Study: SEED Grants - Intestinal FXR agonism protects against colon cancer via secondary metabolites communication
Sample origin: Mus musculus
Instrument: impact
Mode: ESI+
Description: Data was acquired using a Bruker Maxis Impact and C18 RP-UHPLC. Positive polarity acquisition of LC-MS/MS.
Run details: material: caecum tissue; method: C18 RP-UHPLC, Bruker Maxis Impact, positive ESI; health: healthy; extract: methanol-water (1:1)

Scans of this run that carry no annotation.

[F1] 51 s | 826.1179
BEGIN PEAKS
[622.029, 999]
[188.071, 309]
[623.032, 138]
[205.097, 100]
END PEAKS

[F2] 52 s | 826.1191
BEGIN PEAKS
[622.029, 999]
[188.070, 316]
[623.031, 140]
[205.097, 72]
END PEAKS

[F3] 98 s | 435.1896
BEGIN PEAKS
[293.126, 999]
[179.059, 996]
[225.065, 853]
[207.054, 670]
[247.121, 508]
[229.113, 378]
[161.048, 347]
[275.114, 304]
[143.039, 230]
[235.049, 190]
[339.134, 189]
[189.043, 152]
[243.076, 130]
[197.070, 128]
[257.108, 105]
[171.031, 102]
[253.060, 85]
[321.122, 83]
[190.048, 70]
[162.053, 48]
[171.061, 47]
[116.069, 47]
[265.133, 47]
[244.077, 47]
[224.081, 46]
[248.123, 46]
[198.046, 44]
[294.127, 42]
END PEAKS

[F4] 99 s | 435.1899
BEGIN PEAKS
[179.059, 999]
[293.126, 765]
[225.064, 647]
[207.054, 495]
[161.048, 474]
[247.121, 467]
[143.040, 318]
[229.110, 209]
[275.116, 198]
[189.042, 163]
[339.135, 157]
[321.124, 125]
[243.075, 104]
[197.068, 101]
[226.065, 92]
[171.032, 85]
[257.104, 85]
[235.050, 76]
[217.040, 72]
[303.109, 60]
[180.065, 56]
[153.020, 53]
[294.127, 49]
[253.062, 49]
[193.038, 43]
END PEAKS

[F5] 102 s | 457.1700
BEGIN PEAKS
[229.035, 999]
[247.046, 910]
[211.025, 291]
[183.032, 288]
[343.103, 280]
[361.113, 198]
[201.125, 93]
[165.019, 73]
[263.042, 61]
[213.034, 57]
[181.017, 57]
[325.100, 55]
[304.131, 52]
[297.051, 51]
[207.062, 50]
[251.040, 50]
[230.040, 49]
[229.092, 46]
[265.089, 44]
[97.029, 43]
[229.118, 43]
[281.072, 42]
[209.103, 42]
[248.052, 42]
[101.058, 41]
[153.071, 41]
[308.143, 40]
[238.117, 40]
END PEAKS

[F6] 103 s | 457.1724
BEGIN PEAKS
[229.035, 999]
[247.046, 693]
[343.103, 348]
[211.025, 310]
[361.112, 204]
[201.035, 69]
[165.019, 66]
[186.020, 55]
[245.036, 54]
[230.037, 52]
[286.132, 51]
[183.027, 51]
[208.023, 47]
[193.007, 46]
[102.052, 44]
[140.066, 44]
[181.018, 44]
[283.071, 44]
[248.072, 43]
[263.038, 43]
[295.078, 43]
[302.103, 42]
[192.078, 42]
[418.166, 40]
[288.089, 40]
[303.090, 40]
END PEAKS

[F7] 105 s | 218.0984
BEGIN PEAKS
[165.006, 999]
[207.053, 878]
[146.995, 659]
[179.022, 477]
[128.987, 394]
[110.977, 388]
[189.044, 282]
[161.015, 247]
[190.044, 167]
[124.990, 137]
[179.056, 133]
[153.020, 119]
[160.075, 110]
[171.037, 103]
[141.021, 100]
[209.053, 100]
[143.000, 83]
[208.054, 82]
[123.010, 75]
[143.065, 73]
[183.019, 70]
[145.016, 63]
[179.119, 62]
[150.993, 60]
[80.967, 59]
[129.079, 57]
[211.046, 56]
[129.062, 56]
END PEAKS

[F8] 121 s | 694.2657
BEGIN PEAKS
[138.056, 999]
[168.063, 462]
[622.037, 365]
[204.085, 231]
[419.161, 170]
[623.032, 117]
[371.094, 94]
[415.143, 79]
[303.089, 72]
[174.132, 70]
[420.171, 67]
[317.147, 66]
[186.079, 64]
[631.113, 59]
[403.654, 58]
[574.273, 57]
[199.008, 56]
[389.080, 55]
[601.234, 54]
[635.090, 54]
[451.090, 54]
[546.187, 53]
[138.021, 51]
[442.204, 51]
[318.077, 50]
[224.071, 49]
[341.041, 49]
[488.749, 49]
END PEAKS

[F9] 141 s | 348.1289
BEGIN PEAKS
[348.129, 999]
[330.121, 733]
[244.109, 255]
[301.115, 186]
[132.043, 178]
[216.109, 145]
[329.106, 143]
[211.084, 134]
[163.033, 132]
[247.087, 129]
[137.048, 129]
[193.080, 124]
[293.086, 118]
[187.105, 117]
[311.109, 112]
[265.091, 108]
[120.081, 99]
[233.070, 94]
[221.035, 90]
[312.101, 90]
[331.116, 90]
[122.064, 89]
[282.163, 89]
[275.079, 85]
[136.091, 84]
[283.099, 83]
[233.983, 81]
[292.054, 81]
END PEAKS

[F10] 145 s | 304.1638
BEGIN PEAKS
[188.070, 999]
[146.063, 311]
[142.032, 170]
[159.090, 168]
[195.093, 108]
[132.081, 98]
[225.123, 88]
[111.054, 81]
[170.057, 77]
[130.063, 71]
[144.078, 64]
[210.146, 61]
[236.110, 59]
[112.020, 58]
[161.104, 53]
[106.960, 51]
[304.167, 50]
[114.024, 47]
[215.125, 45]
[114.055, 45]
[237.104, 44]
[189.074, 42]
[206.098, 42]
[105.068, 41]
[115.085, 41]
[259.175, 41]
END PEAKS

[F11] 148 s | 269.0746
BEGIN PEAKS
[195.032, 999]
[177.022, 506]
[103.056, 402]
[107.027, 334]
[159.010, 332]
[98.019, 228]
[121.065, 193]
[213.044, 181]
[196.036, 168]
[130.029, 143]
[104.062, 141]
[121.021, 118]
[178.025, 109]
[105.072, 97]
[112.015, 89]
[205.014, 69]
[149.057, 67]
[99.029, 59]
[197.047, 58]
[100.016, 58]
[90.016, 53]
[192.990, 53]
[137.105, 52]
[241.040, 52]
[108.033, 50]
[249.070, 50]
[85.083, 49]
[129.073, 49]
END PEAKS

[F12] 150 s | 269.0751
BEGIN PEAKS
[195.033, 999]
[177.023, 571]
[103.056, 265]
[107.025, 250]
[121.024, 244]
[213.041, 191]
[105.070, 124]
[112.021, 119]
[241.042, 96]
[104.063, 89]
[192.996, 73]
[160.015, 72]
[267.166, 68]
[159.011, 59]
[223.027, 55]
[98.021, 54]
[91.056, 53]
[108.061, 53]
[89.014, 49]
[103.015, 46]
[213.109, 46]
[161.064, 46]
[204.097, 46]
[108.031, 45]
[161.011, 45]
[184.150, 43]
[130.027, 41]
[196.049, 41]
END PEAKS

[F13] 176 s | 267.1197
BEGIN PEAKS
[120.082, 999]
[103.056, 240]
[202.083, 186]
[146.056, 136]
[131.048, 94]
[130.066, 85]
[101.025, 80]
[95.089, 79]
[104.054, 75]
[161.108, 73]
[221.123, 69]
[220.104, 69]
[170.068, 58]
[175.084, 54]
[196.075, 54]
[225.108, 54]
[202.047, 53]
[225.127, 52]
[144.098, 52]
[121.100, 51]
[132.092, 51]
[107.049, 47]
[163.105, 47]
[215.073, 46]
[207.026, 45]
[163.020, 45]
[203.100, 45]
[118.066, 44]
END PEAKS

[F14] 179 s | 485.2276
BEGIN PEAKS
[423.227, 999]
[295.157, 479]
[180.101, 416]
[363.206, 343]
[350.200, 322]
[424.232, 300]
[296.156, 227]
[294.149, 224]
[408.201, 207]
[449.200, 164]
[316.178, 161]
[182.117, 146]
[467.211, 143]
[181.110, 141]
[425.234, 135]
[439.225, 102]
[298.143, 100]
[317.185, 99]
[361.195, 94]
[220.098, 91]
[244.137, 89]
[380.181, 84]
[329.182, 81]
[198.089, 72]
[257.164, 68]
[238.126, 61]
[440.229, 59]
[364.213, 58]
END PEAKS

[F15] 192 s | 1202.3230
BEGIN PEAKS
[536.101, 999]
[554.108, 693]
[392.060, 315]
[555.118, 216]
[537.106, 192]
[578.108, 166]
[698.165, 145]
[410.067, 95]
[716.166, 91]
[878.222, 87]
[860.219, 73]
[1202.333, 70]
[145.050, 69]
[538.104, 68]
[434.068, 63]
[518.088, 63]
[325.112, 61]
[1040.269, 61]
[416.055, 60]
[596.119, 56]
[556.115, 55]
[374.046, 52]
[680.146, 50]
[376.077, 46]
[699.164, 46]
[476.083, 44]
[163.062, 42]
[458.067, 41]
END PEAKS

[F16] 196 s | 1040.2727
BEGIN PEAKS
[392.059, 999]
[536.100, 988]
[554.109, 507]
[410.065, 432]
[578.109, 291]
[145.047, 287]
[213.054, 250]
[1040.271, 200]
[698.164, 158]
[537.102, 155]
[390.048, 143]
[393.063, 135]
[445.216, 130]
[127.039, 121]
[435.072, 108]
[434.070, 104]
[560.091, 104]
[699.163, 101]
[860.220, 95]
[458.065, 93]
[682.156, 93]
[680.146, 92]
[459.074, 90]
[411.072, 89]
[716.161, 89]
[538.103, 86]
[700.176, 84]
[860.192, 82]
END PEAKS

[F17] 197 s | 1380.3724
BEGIN PEAKS
[714.148, 999]
[876.199, 713]
[552.094, 506]
[1380.367, 467]
[715.153, 334]
[1038.252, 332]
[390.044, 300]
[877.211, 280]
[534.089, 271]
[1200.303, 264]
[1039.256, 221]
[716.155, 157]
[553.101, 147]
[408.053, 125]
[1201.310, 101]
[1362.358, 84]
[409.050, 80]
[878.196, 76]
[391.047, 65]
[696.141, 60]
[410.057, 53]
[326.124, 53]
[1056.260, 51]
[554.103, 50]
[879.225, 49]
[1363.377, 46]
[1057.246, 42]
[392.051, 40]
END PEAKS

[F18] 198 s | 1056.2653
BEGIN PEAKS
[408.053, 999]
[1056.267, 597]
[876.204, 460]
[714.149, 370]
[552.095, 355]
[409.058, 201]
[877.205, 168]
[715.150, 113]
[553.102, 102]
[390.044, 91]
[1038.251, 79]
[878.201, 79]
[348.086, 66]
[732.158, 65]
[570.110, 57]
[410.057, 54]
[554.103, 52]
[894.211, 51]
[1039.250, 44]
[391.041, 41]
[840.181, 40]
END PEAKS

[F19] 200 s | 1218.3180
BEGIN PEAKS
[714.149, 999]
[1218.317, 548]
[876.201, 512]
[715.151, 397]
[390.044, 297]
[552.096, 275]
[534.087, 215]
[877.205, 204]
[1038.253, 189]
[408.055, 115]
[716.153, 90]
[878.202, 89]
[1039.259, 83]
[391.047, 82]
[535.087, 71]
[1200.307, 66]
[696.133, 62]
[553.103, 57]
[1040.252, 43]
END PEAKS

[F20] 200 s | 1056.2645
BEGIN PEAKS
[1056.264, 999]
[408.053, 939]
[876.201, 903]
[552.095, 774]
[714.148, 554]
[877.207, 330]
[409.055, 239]
[715.150, 225]
[390.044, 203]
[553.100, 198]
[894.208, 178]
[1038.247, 157]
[878.199, 137]
[840.172, 107]
[391.048, 86]
[1039.266, 85]
[554.090, 85]
[895.216, 76]
[374.065, 73]
[841.185, 73]
[716.153, 72]
[570.102, 68]
[896.223, 66]
[858.193, 65]
[732.161, 60]
[348.083, 56]
[410.045, 52]
[696.141, 44]
END PEAKS

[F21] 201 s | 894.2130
BEGIN PEAKS
[408.053, 999]
[894.211, 247]
[409.056, 237]
[552.096, 200]
[348.086, 138]
[714.149, 132]
[390.041, 104]
[374.066, 71]
[410.056, 62]
[536.103, 60]
[553.096, 47]
[876.200, 42]
END PEAKS

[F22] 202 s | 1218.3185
BEGIN PEAKS
[714.148, 999]
[876.204, 595]
[715.150, 353]
[1218.317, 341]
[390.038, 329]
[552.097, 319]
[408.060, 220]
[894.223, 187]
[877.214, 182]
[895.204, 169]
[536.108, 158]
[391.052, 154]
[534.089, 151]
[392.055, 147]
[716.150, 135]
[537.103, 129]
[1201.308, 122]
[878.201, 103]
[552.044, 97]
[410.070, 93]
[732.148, 90]
[1171.982, 86]
[399.168, 83]
[168.075, 79]
[394.065, 79]
[555.101, 79]
[896.219, 77]
[1200.321, 76]
END PEAKS

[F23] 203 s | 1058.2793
BEGIN PEAKS
[714.147, 999]
[1058.278, 483]
[390.043, 453]
[876.199, 398]
[715.151, 366]
[552.095, 269]
[534.086, 268]
[1056.262, 230]
[408.055, 173]
[877.202, 155]
[716.150, 145]
[553.096, 101]
[391.049, 92]
[878.205, 74]
[535.087, 69]
[554.109, 69]
END PEAKS

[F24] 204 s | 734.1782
BEGIN PEAKS
[408.053, 999]
[348.087, 417]
[732.160, 392]
[409.057, 224]
[390.043, 204]
[392.058, 169]
[374.063, 142]
[410.057, 85]
[552.096, 79]
[734.169, 75]
[349.087, 74]
[375.068, 49]
[213.051, 48]
END PEAKS

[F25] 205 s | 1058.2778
BEGIN PEAKS
[714.148, 999]
[392.059, 531]
[715.151, 353]
[876.195, 325]
[1056.266, 310]
[390.039, 281]
[410.067, 218]
[877.209, 210]
[1058.274, 210]
[554.109, 194]
[536.099, 177]
[183.086, 136]
[716.160, 127]
[408.052, 119]
[534.087, 114]
[391.040, 99]
[552.106, 95]
[553.107, 88]
[393.062, 74]
[555.121, 73]
[535.091, 65]
[973.692, 64]
[1023.157, 58]
[611.319, 55]
[860.239, 54]
[470.011, 52]
[771.258, 52]
[409.059, 52]
END PEAKS

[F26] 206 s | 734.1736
BEGIN PEAKS
[408.053, 999]
[348.086, 325]
[409.056, 217]
[732.158, 209]
[390.038, 134]
[734.169, 119]
[374.066, 118]
[410.057, 77]
[349.088, 74]
[552.095, 55]
[375.068, 49]
END PEAKS

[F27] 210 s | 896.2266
BEGIN PEAKS
[714.149, 999]
[390.042, 803]
[552.097, 381]
[391.044, 355]
[896.228, 350]
[715.151, 323]
[534.087, 315]
[408.050, 290]
[716.157, 238]
[894.204, 124]
[553.096, 98]
[392.045, 82]
[717.148, 56]
[536.094, 55]
[348.090, 54]
[535.088, 54]
[374.064, 49]
[696.136, 49]
[839.404, 40]
END PEAKS

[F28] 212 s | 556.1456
BEGIN PEAKS
[392.077, 999]
[348.086, 617]
[556.145, 457]
[374.065, 271]
[393.080, 181]
[390.045, 82]
[349.097, 63]
[554.314, 44]
[129.101, 43]
END PEAKS

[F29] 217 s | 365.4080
BEGIN PEAKS
[348.088, 999]
[331.229, 719]
[313.211, 542]
[335.130, 387]
[336.137, 325]
[101.005, 309]
[225.161, 305]
[157.104, 277]
[139.077, 265]
[257.084, 257]
[252.184, 253]
[147.117, 236]
[253.155, 236]
[315.197, 235]
[295.197, 219]
[193.120, 216]
[209.132, 215]
[197.128, 210]
[93.068, 207]
[317.113, 201]
[349.082, 198]
[97.016, 197]
[251.179, 192]
[299.103, 192]
[249.165, 190]
[299.146, 190]
[324.175, 180]
[124.077, 179]
END PEAKS

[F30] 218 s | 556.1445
BEGIN PEAKS
[556.145, 999]
[374.064, 826]
[392.074, 616]
[348.085, 514]
[375.070, 267]
[393.080, 203]
[349.087, 121]
[554.134, 89]
[358.070, 56]
[390.041, 52]
[376.079, 49]
[136.074, 47]
[347.140, 46]
[166.085, 43]
[255.142, 42]
[281.130, 42]
[394.083, 42]
[215.106, 41]
[130.087, 41]
[360.146, 41]
[185.163, 40]
[84.084, 40]
[98.099, 38]
[315.133, 38]
[295.131, 37]
[170.100, 35]
[119.049, 35]
[245.113, 35]
END PEAKS

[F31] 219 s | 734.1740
BEGIN PEAKS
[408.052, 999]
[390.043, 857]
[734.173, 530]
[348.088, 497]
[552.097, 496]
[374.064, 484]
[409.056, 271]
[391.046, 187]
[553.101, 136]
[375.069, 123]
[410.054, 120]
[392.049, 111]
[349.090, 102]
[534.087, 97]
[622.031, 83]
[387.077, 73]
[183.152, 63]
[136.079, 51]
[358.068, 50]
[86.097, 47]
[405.185, 44]
[244.088, 40]
[332.095, 40]
[732.149, 40]
END PEAKS

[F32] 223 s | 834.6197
BEGIN PEAKS
[227.138, 999]
[269.162, 506]
[834.616, 473]
[233.067, 380]
[247.141, 327]
[290.090, 314]
[250.092, 301]
[538.284, 229]
[286.188, 226]
[108.054, 198]
[286.138, 196]
[181.132, 189]
[769.457, 181]
[222.097, 164]
[827.473, 164]
[228.145, 160]
[529.777, 160]
[175.074, 159]
[163.062, 157]
[172.073, 153]
[406.181, 147]
[130.067, 141]
[790.373, 140]
[307.118, 125]
[361.165, 125]
[826.480, 125]
[262.087, 123]
[134.061, 123]
END PEAKS

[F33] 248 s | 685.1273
BEGIN PEAKS
[622.029, 999]
[623.033, 145]
[129.104, 101]
[370.068, 98]
[387.074, 90]
[177.102, 81]
[263.136, 76]
[271.208, 76]
[318.182, 70]
[156.078, 69]
[245.099, 66]
[343.161, 66]
[505.115, 65]
[185.167, 65]
[292.170, 62]
[683.390, 60]
[363.202, 59]
[110.075, 58]
[264.144, 56]
[455.992, 56]
[359.151, 56]
[313.129, 54]
[131.045, 54]
[353.108, 54]
[180.100, 52]
[613.256, 52]
[319.241, 51]
[386.131, 51]
END PEAKS

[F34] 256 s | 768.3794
BEGIN PEAKS
[180.102, 999]
[339.116, 404]
[340.112, 165]
[622.025, 157]
[181.101, 148]
[171.115, 129]
[129.103, 122]
[120.080, 109]
[464.200, 109]
[130.051, 100]
[480.279, 100]
[209.097, 95]
[136.076, 92]
[195.112, 91]
[243.095, 88]
[494.184, 87]
[165.065, 85]
[138.062, 85]
[200.136, 84]
[514.256, 81]
[674.365, 80]
[251.075, 78]
[185.093, 75]
[579.302, 75]
[84.050, 74]
[711.389, 72]
[345.178, 72]
[242.142, 71]
END PEAKS

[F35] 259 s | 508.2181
BEGIN PEAKS
[244.095, 999]
[379.160, 439]
[243.086, 167]
[245.098, 96]
[380.164, 93]
[257.103, 71]
[109.102, 63]
[506.321, 55]
[246.107, 46]
[378.151, 44]
END PEAKS

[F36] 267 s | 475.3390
BEGIN PEAKS
[475.337, 999]
[185.128, 89]
[159.116, 88]
[374.069, 87]
[438.322, 77]
[137.095, 77]
[473.312, 76]
[156.079, 74]
[201.126, 63]
[427.316, 61]
[161.095, 61]
[183.100, 59]
[310.155, 58]
[219.136, 58]
[409.307, 57]
[173.136, 54]
[231.097, 53]
[266.087, 53]
[328.155, 53]
[431.279, 53]
[439.287, 53]
[473.254, 53]
[118.072, 51]
[455.134, 50]
[141.056, 49]
[171.109, 49]
[285.198, 49]
[387.243, 49]
END PEAKS

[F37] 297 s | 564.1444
BEGIN PEAKS
[564.147, 999]
[505.131, 598]
[506.130, 179]
[562.152, 62]
[339.264, 59]
[201.160, 58]
[446.129, 56]
[211.147, 55]
[205.161, 53]
[267.135, 52]
[315.148, 49]
[467.311, 45]
[519.136, 45]
[501.275, 43]
[103.077, 43]
[267.217, 42]
[519.265, 42]
[463.221, 42]
[195.061, 39]
[320.199, 38]
[184.072, 38]
[270.174, 37]
[153.059, 37]
[159.096, 37]
[525.349, 37]
[535.275, 36]
[147.115, 36]
[269.119, 36]
END PEAKS

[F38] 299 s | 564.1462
BEGIN PEAKS
[564.148, 999]
[505.130, 482]
[506.135, 190]
[562.147, 86]
[161.134, 74]
[421.315, 74]
[201.164, 72]
[503.134, 72]
[219.132, 72]
[446.111, 67]
[413.233, 66]
[561.365, 66]
[562.315, 62]
[511.201, 61]
[205.161, 59]
[145.102, 58]
[467.310, 58]
[123.119, 54]
[414.224, 54]
[529.291, 49]
[395.221, 48]
[493.199, 45]
[382.310, 45]
[519.282, 44]
[171.116, 42]
[505.230, 42]
[385.138, 42]
[163.077, 41]
END PEAKS

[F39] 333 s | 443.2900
BEGIN PEAKS
[443.286, 999]
[416.234, 176]
[255.213, 127]
[107.085, 114]
[119.084, 112]
[425.294, 109]
[165.088, 87]
[147.099, 82]
[217.139, 77]
[227.185, 72]
[215.175, 70]
[305.719, 70]
[117.069, 67]
[97.066, 66]
[146.076, 62]
[203.179, 62]
[197.129, 61]
[151.119, 61]
[161.095, 61]
[209.190, 61]
[143.094, 60]
[171.120, 59]
[222.137, 59]
[296.159, 59]
[331.221, 58]
[132.093, 57]
[202.120, 57]
[165.122, 57]
END PEAKS

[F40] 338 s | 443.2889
BEGIN PEAKS
[443.286, 999]
[199.151, 165]
[131.086, 122]
[175.147, 108]
[153.100, 105]
[201.162, 97]
[209.151, 94]
[137.129, 85]
[189.164, 82]
[213.158, 79]
[149.130, 76]
[282.056, 75]
[123.117, 68]
[235.168, 67]
[161.137, 65]
[206.116, 64]
[215.078, 63]
[164.078, 62]
[293.140, 62]
[157.106, 62]
[147.115, 61]
[151.138, 60]
[135.085, 60]
[159.111, 59]
[217.090, 58]
[427.250, 58]
[84.081, 57]
[135.120, 57]
END PEAKS

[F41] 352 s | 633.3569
BEGIN PEAKS
[633.355, 999]
[274.109, 106]
[164.038, 83]
[85.027, 82]
[171.115, 74]
[144.104, 70]
[91.054, 69]
[145.099, 65]
[122.029, 60]
[119.085, 60]
[172.120, 59]
[117.070, 52]
[197.135, 50]
[131.083, 50]
[135.118, 48]
[472.339, 47]
[261.113, 47]
[133.100, 43]
[221.075, 43]
[203.151, 41]
[95.089, 40]
[93.069, 40]
[504.308, 39]
[187.152, 38]
[130.084, 38]
[265.194, 37]
[267.228, 37]
[235.100, 36]
END PEAKS

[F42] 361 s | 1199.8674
BEGIN PEAKS
[415.279, 999]
[416.284, 193]
[433.295, 160]
[129.105, 152]
[807.579, 117]
[120.078, 111]
[808.569, 82]
[809.565, 66]
[229.120, 59]
[251.113, 59]
[183.149, 59]
[855.210, 59]
[570.823, 58]
[168.068, 57]
[467.271, 57]
[517.221, 57]
[434.291, 57]
[1166.386, 56]
[191.103, 56]
[435.261, 55]
[145.099, 55]
[909.414, 54]
[219.112, 53]
[285.109, 53]
[625.322, 53]
[756.054, 53]
[1064.198, 53]
[237.122, 52]
END PEAKS

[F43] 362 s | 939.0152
BEGIN PEAKS
[187.109, 999]
[129.103, 222]
[499.286, 158]
[136.073, 146]
[188.109, 129]
[720.366, 120]
[849.397, 112]
[242.185, 102]
[298.138, 97]
[84.081, 93]
[159.077, 92]
[91.057, 90]
[316.149, 85]
[612.370, 84]
[782.975, 82]
[183.149, 79]
[384.235, 79]
[504.271, 75]
[491.217, 74]
[227.105, 73]
[683.409, 72]
[313.186, 70]
[181.098, 67]
[358.216, 67]
[86.099, 67]
[385.209, 67]
[851.417, 67]
[110.072, 66]
END PEAKS

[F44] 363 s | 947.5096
BEGIN PEAKS
[187.107, 999]
[255.064, 200]
[316.149, 183]
[129.101, 160]
[120.082, 158]
[136.074, 156]
[209.091, 145]
[201.087, 107]
[428.251, 102]
[300.153, 88]
[211.112, 87]
[181.103, 83]
[86.096, 82]
[481.274, 82]
[240.131, 74]
[512.247, 72]
[260.098, 71]
[429.252, 71]
[720.369, 71]
[189.108, 68]
[217.088, 67]
[484.346, 66]
[258.113, 64]
[341.149, 64]
[183.146, 62]
[214.122, 62]
[359.175, 60]
[246.122, 60]
END PEAKS

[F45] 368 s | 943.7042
BEGIN PEAKS
[483.343, 999]
[484.349, 294]
[187.106, 170]
[129.105, 49]
[485.340, 42]
END PEAKS

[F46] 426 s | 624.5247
BEGIN PEAKS
[323.255, 999]
[622.029, 755]
[324.258, 192]
[540.005, 88]
END PEAKS

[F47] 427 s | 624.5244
BEGIN PEAKS
[323.255, 999]
[622.029, 702]
[324.259, 224]
[540.005, 96]
END PEAKS

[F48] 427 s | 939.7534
BEGIN PEAKS
[639.486, 999]
[640.489, 338]
[357.230, 312]
[375.240, 286]
[339.221, 76]
[641.492, 64]
[376.244, 58]
[358.233, 43]
END PEAKS

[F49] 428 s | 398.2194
BEGIN PEAKS
[189.003, 999]
[355.192, 992]
[185.011, 836]
[203.022, 739]
[337.181, 633]
[335.166, 603]
[170.995, 565]
[215.056, 533]
[339.220, 523]
[174.992, 515]
[191.001, 466]
[356.194, 393]
[199.024, 382]
[153.021, 315]
[353.180, 310]
[167.037, 307]
[176.982, 293]
[131.000, 291]
[187.006, 289]
[195.065, 279]
[173.013, 259]
[149.011, 256]
[171.035, 254]
[187.025, 249]
[205.018, 231]
[157.014, 217]
[217.038, 212]
[165.022, 211]
END PEAKS

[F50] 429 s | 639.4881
BEGIN PEAKS
[357.231, 999]
[375.243, 577]
[339.224, 560]
[358.236, 213]
[639.487, 126]
[373.224, 110]
[337.104, 107]
[237.073, 98]
[321.212, 98]
[340.229, 95]
[341.235, 88]
[336.251, 86]
[179.145, 62]
[359.183, 57]
[105.074, 56]
[256.131, 56]
[220.935, 54]
[481.333, 54]
[347.271, 53]
[402.232, 52]
[345.288, 51]
[337.200, 50]
[322.227, 49]
[359.257, 49]
[546.264, 49]
[447.152, 48]
[135.116, 47]
[266.070, 47]
END PEAKS

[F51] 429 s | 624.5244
BEGIN PEAKS
[622.029, 999]
[540.007, 137]
[477.988, 50]
END PEAKS
